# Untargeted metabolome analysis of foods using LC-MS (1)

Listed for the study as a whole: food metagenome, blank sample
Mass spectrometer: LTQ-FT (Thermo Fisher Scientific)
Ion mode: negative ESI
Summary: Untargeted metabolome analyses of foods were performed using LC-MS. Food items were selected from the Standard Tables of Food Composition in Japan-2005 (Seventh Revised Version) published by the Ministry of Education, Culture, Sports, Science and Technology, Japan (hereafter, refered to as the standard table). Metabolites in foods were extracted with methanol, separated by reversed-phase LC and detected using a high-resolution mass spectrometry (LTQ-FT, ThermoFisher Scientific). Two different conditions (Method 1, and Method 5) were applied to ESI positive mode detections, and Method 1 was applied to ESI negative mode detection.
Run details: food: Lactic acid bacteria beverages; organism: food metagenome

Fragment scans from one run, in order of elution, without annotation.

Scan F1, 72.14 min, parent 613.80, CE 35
large, over 40% | 483.43, 515.02, 519.84, 553.29, 567.31, 569.15, 577.31, 582.74
medium, 10 to 40% | 317.18, 441.14, 454.10, 472.36, 495.54, 594.92

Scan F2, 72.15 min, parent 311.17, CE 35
large, over 40% | 183.06, 293.12
medium, 10 to 40% | 184.11, 197.91, 249.05, 265.05, 267.17, 311.36
small, up to 10% | 225.98, 237.37, 247.23, 251.05, 253.19, 295.20

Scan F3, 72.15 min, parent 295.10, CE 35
large, over 40% | 160.97, 251.08, 277.23
medium, 10 to 40% | 100.86, 113.02, 130.83, 143.09, 212.95, 222.99, 235.04, 237.20, 249.18, 257.71, 285.54

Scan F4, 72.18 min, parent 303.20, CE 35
large, over 40% | 285.24
small, up to 10% | 268.07, 287.27

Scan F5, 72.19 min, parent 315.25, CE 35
large, over 40% | 297.23
medium, 10 to 40% | 269.27, 271.13
small, up to 10% | 225.25, 237.28, 253.27, 255.39, 267.36, 279.34, 294.86, 295.52, 298.43, 299.25, 311.27

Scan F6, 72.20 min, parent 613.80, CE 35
large, over 40% | 398.82, 498.04, 515.39, 567.08, 568.22, 569.55, 576.53, 596.25
medium, 10 to 40% | 256.29, 409.41, 537.29, 564.28, 575.79, 595.28

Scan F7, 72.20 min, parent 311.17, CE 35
large, over 40% | 182.98, 293.30
medium, 10 to 40% | 183.98, 197.09, 198.13, 249.21, 265.15, 267.12, 275.29, 311.20
small, up to 10% | 211.10, 226.91, 247.30, 251.05

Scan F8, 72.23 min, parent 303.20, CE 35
large, over 40% | 285.22
small, up to 10% | 259.13, 287.23

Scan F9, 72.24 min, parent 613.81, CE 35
large, over 40% | 513.70, 516.98, 522.34, 559.14, 567.91, 577.84, 595.48, 596.24
medium, 10 to 40% | 275.37, 427.55, 440.03, 540.36, 541.21, 550.28

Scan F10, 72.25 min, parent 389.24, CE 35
large, over 40% | 371.25
medium, 10 to 40% | 126.88, 175.06, 247.09, 261.03, 275.26, 287.15, 292.97, 301.31, 329.26, 342.90, 345.21, 353.64, 373.57

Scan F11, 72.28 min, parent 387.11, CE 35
large, over 40% | 341.24
small, up to 10% | 312.79, 318.03, 327.42, 343.28, 351.32, 368.57, 369.20

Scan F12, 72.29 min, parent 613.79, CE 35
large, over 40% | 424.29, 567.16
medium, 10 to 40% | 244.00, 407.28, 411.32, 527.29, 541.32, 544.33, 545.13, 552.57, 563.35, 569.10, 577.61, 578.32

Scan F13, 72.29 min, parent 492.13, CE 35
large, over 40% | 454.13, 456.21
medium, 10 to 40% | 455.24
small, up to 10% | 293.09, 344.86, 363.48, 407.08, 445.54, 446.43, 449.09, 462.42, 473.45, 474.32, 475.08

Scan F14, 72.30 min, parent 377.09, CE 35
large, over 40% | 341.11
medium, 10 to 40% | 360.45
small, up to 10% | 214.97, 292.93, 309.10, 317.15, 318.94, 331.07, 333.10, 338.16, 339.41, 359.11, 359.72, 361.48

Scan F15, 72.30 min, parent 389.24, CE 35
large, over 40% | 371.25
medium, 10 to 40% | 219.11, 275.13, 315.26, 329.30, 343.09, 345.19, 348.41, 353.09, 353.96, 372.40, 373.47
small, up to 10% | 227.35, 320.47

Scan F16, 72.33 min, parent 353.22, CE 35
large, over 40% | 335.33
medium, 10 to 40% | 337.33
small, up to 10% | 257.20, 259.20, 307.22, 309.23, 317.30, 323.39, 324.88, 336.66

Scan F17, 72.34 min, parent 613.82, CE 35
large, over 40% | 552.91, 567.37, 595.55
medium, 10 to 40% | 351.16, 404.19, 465.31, 498.39, 504.25, 511.07, 528.41, 565.82, 568.29, 572.03, 578.27

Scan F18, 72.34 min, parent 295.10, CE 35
large, over 40% | 251.09, 277.20
medium, 10 to 40% | 101.02, 112.92, 126.94, 132.85, 157.22, 160.97, 191.17, 199.00, 207.14, 235.03, 259.76, 280.09

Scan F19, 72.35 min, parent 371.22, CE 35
large, over 40% | 353.32
medium, 10 to 40% | 311.20, 325.07, 327.05, 335.32
small, up to 10% | 151.30, 215.10, 257.18, 259.31, 285.16, 297.54, 313.17, 343.33, 355.16

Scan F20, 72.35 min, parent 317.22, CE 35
large, over 40% | 299.35
small, up to 10% | 271.13, 273.17, 298.70, 301.28

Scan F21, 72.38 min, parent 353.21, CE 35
large, over 40% | 335.31
medium, 10 to 40% | 317.25, 337.30
small, up to 10% | 223.10, 239.17, 251.23, 257.19, 259.21, 283.23, 306.96, 309.32, 319.01, 320.34, 325.01

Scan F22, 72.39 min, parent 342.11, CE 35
large, over 40% | 323.30, 324.36
medium, 10 to 40% | 160.92, 178.94, 179.81, 198.82, 297.33, 298.36, 325.31, 326.14
small, up to 10% | 143.88, 284.54, 298.96, 306.45

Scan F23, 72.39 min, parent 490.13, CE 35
large, over 40% | 456.35
medium, 10 to 40% | 445.73, 446.56, 454.24, 455.68
small, up to 10% | 293.26, 340.46, 356.24, 419.16, 457.33, 461.94, 471.49, 474.55, 475.36

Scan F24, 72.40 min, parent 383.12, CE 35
large, over 40% | 323.19, 341.14
medium, 10 to 40% | 337.12, 365.03
small, up to 10% | 143.00, 221.06, 267.21, 309.34, 318.29, 320.99, 325.29, 339.16, 347.02, 365.80

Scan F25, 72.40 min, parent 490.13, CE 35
large, over 40% | 454.23
small, up to 10% | 399.11, 400.68, 443.44, 444.13, 445.15, 446.05, 452.28, 455.22, 472.07

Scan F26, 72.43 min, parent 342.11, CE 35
large, over 40% | 179.01, 180.00, 297.78, 323.22, 324.20, 325.31
medium, 10 to 40% | 143.11, 143.94, 160.88, 298.46, 326.16
small, up to 10% | 112.81, 183.03, 312.34

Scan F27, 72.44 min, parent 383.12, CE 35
large, over 40% | 323.14, 341.23
medium, 10 to 40% | 337.26, 365.38
small, up to 10% | 201.08, 269.26, 279.15, 297.26, 305.19, 321.42, 335.66, 338.99, 347.20, 364.61

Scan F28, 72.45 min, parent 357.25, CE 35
large, over 40% | 339.31
medium, 10 to 40% | 323.33, 341.24
small, up to 10% | 217.06, 220.82, 227.23, 244.11, 271.13, 273.11, 283.26, 285.13, 297.31, 313.29, 315.39

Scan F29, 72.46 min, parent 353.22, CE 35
large, over 40% | 335.32
medium, 10 to 40% | 259.26, 307.13, 337.09
small, up to 10% | 257.23, 266.04, 297.30, 305.27, 309.28, 309.98, 310.95, 317.12, 319.28, 334.69

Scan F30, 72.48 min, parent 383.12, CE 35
large, over 40% | 341.20
medium, 10 to 40% | 323.05, 325.26, 365.23
small, up to 10% | 291.06, 293.09, 336.71, 337.48, 339.12, 347.05, 355.23, 368.30

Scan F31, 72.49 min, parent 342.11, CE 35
large, over 40% | 178.94, 180.06, 323.36, 324.34
medium, 10 to 40% | 113.04, 297.51, 298.47, 301.59, 306.16, 310.64, 325.32
small, up to 10% | 280.50, 282.73, 295.58

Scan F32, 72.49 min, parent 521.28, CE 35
large, over 40% | 461.35, 479.37
small, up to 10% | 317.45, 401.40, 449.12, 462.06, 474.99, 480.16, 484.45, 485.28, 503.14

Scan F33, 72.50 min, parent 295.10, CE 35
large, over 40% | 112.97, 161.04, 235.29, 251.27, 277.06
medium, 10 to 40% | 100.83, 143.03, 156.90, 193.12, 211.24, 233.13, 252.16, 267.33, 279.11

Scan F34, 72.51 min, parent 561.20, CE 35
large, over 40% | 515.34, 525.21, 543.48
medium, 10 to 40% | 261.09, 358.21, 440.50, 465.29, 489.56, 493.12, 501.00, 523.17, 526.98, 542.55, 545.09

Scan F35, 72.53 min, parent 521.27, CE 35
large, over 40% | 461.43, 479.43
small, up to 10% | 317.29, 475.07

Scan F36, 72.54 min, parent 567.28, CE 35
large, over 40% | 520.83, 521.43
medium, 10 to 40% | 322.92, 391.99, 405.35, 472.11, 485.13, 509.02, 513.34, 523.42, 531.19, 538.02, 548.84
small, up to 10% | 491.66

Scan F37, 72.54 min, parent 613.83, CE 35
large, over 40% | 425.35, 545.14, 567.26, 568.02, 570.13, 577.01
medium, 10 to 40% | 467.31, 492.75, 517.23, 528.88, 552.90, 569.19, 575.50, 604.62

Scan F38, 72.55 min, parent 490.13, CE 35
large, over 40% | 454.21
medium, 10 to 40% | 443.52
small, up to 10% | 209.80, 292.86, 418.16, 444.26, 444.90, 446.25, 452.22, 455.45, 457.41, 471.29, 472.44

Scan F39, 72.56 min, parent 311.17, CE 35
large, over 40% | 183.06, 293.08
medium, 10 to 40% | 184.05, 197.11, 239.33, 249.22, 267.12, 311.29
small, up to 10% | 197.88, 242.87, 251.33, 252.99, 273.89, 275.25

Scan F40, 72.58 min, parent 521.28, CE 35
large, over 40% | 461.34, 479.39
medium, 10 to 40% | 317.25
small, up to 10% | 401.25, 475.17, 480.49, 485.12

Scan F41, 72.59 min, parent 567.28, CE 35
large, over 40% | 521.51
medium, 10 to 40% | 387.50, 520.82
small, up to 10% | 299.13, 339.08, 340.92, 477.23, 493.01, 539.56, 546.62, 547.32, 549.45, 551.94, 561.64

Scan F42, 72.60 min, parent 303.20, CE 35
large, over 40% | 285.19
small, up to 10% | 287.26

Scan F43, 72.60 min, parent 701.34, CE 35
large, over 40% | 521.29
small, up to 10% | 339.25, 374.40, 612.99, 630.43, 655.03, 677.85, 685.72

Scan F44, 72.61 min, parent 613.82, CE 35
large, over 40% | 551.93, 568.15, 569.19, 577.24, 586.12, 595.11
medium, 10 to 40% | 355.23, 449.28, 451.45, 465.54, 500.61, 528.05, 575.46, 578.50

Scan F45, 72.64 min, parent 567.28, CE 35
large, over 40% | 521.24
medium, 10 to 40% | 548.79
small, up to 10% | 199.17, 242.96, 326.12, 447.41, 484.88, 493.36, 495.05, 503.20, 522.93, 523.56, 530.88, 531.49

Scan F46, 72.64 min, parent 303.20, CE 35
large, over 40% | 285.22
small, up to 10% | 287.20

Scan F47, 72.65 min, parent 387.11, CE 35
large, over 40% | 341.23
medium, 10 to 40% | 369.23
small, up to 10% | 275.45, 323.11, 325.36, 327.43, 329.29, 343.09, 351.19, 358.65, 368.20, 371.33

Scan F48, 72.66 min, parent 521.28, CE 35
large, over 40% | 461.37, 462.32, 479.40, 480.43
small, up to 10% | 317.48, 318.33, 401.44, 402.28, 467.88, 476.28, 486.14, 491.82, 503.94, 507.39

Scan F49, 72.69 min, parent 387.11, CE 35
large, over 40% | 341.21
medium, 10 to 40% | 369.29
small, up to 10% | 269.20, 303.37, 343.21, 344.05, 358.93

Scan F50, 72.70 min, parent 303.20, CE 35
large, over 40% | 285.26
small, up to 10% | 287.25

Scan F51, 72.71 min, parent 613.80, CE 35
large, over 40% | 255.10, 317.32, 427.08, 433.53, 485.09, 486.20, 538.00, 551.58, 567.43, 569.84, 577.42
medium, 10 to 40% | 303.33, 411.35, 553.52

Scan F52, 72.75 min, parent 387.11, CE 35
large, over 40% | 341.18
small, up to 10% | 343.30, 351.13, 367.57, 368.63, 369.43, 371.28

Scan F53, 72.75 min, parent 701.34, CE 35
large, over 40% | 521.30
medium, 10 to 40% | 654.88
small, up to 10% | 458.97, 490.32, 521.94, 652.88, 665.45, 683.24, 684.00, 686.60

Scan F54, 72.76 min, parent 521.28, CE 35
large, over 40% | 461.39, 462.44, 479.34, 480.37
small, up to 10% | 201.82, 270.17, 317.21, 318.42, 460.66, 468.58, 484.23, 485.66, 486.45, 503.92

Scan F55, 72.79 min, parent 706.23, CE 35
large, over 40% | 454.27, 670.41
medium, 10 to 40% | 455.34
small, up to 10% | 200.59, 659.74, 686.90, 688.03

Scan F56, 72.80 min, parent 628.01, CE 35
large, over 40% | 377.06
small, up to 10% | 251.27, 609.67

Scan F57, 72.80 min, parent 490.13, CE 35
large, over 40% | 454.22
small, up to 10% | 188.18, 312.31, 403.08, 420.41, 443.27, 444.19, 446.15, 452.23, 474.40

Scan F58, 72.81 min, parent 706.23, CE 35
large, over 40% | 456.21
medium, 10 to 40% | 454.25, 455.21, 457.43, 671.37, 672.33
small, up to 10% | 441.24, 655.80, 661.85, 664.52, 670.38, 698.80

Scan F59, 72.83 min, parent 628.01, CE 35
large, over 40% | 376.99

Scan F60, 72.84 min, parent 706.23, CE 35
large, over 40% | 454.26, 455.34
medium, 10 to 40% | 670.33
small, up to 10% | 200.74, 439.41, 452.26, 453.08, 534.12, 687.26
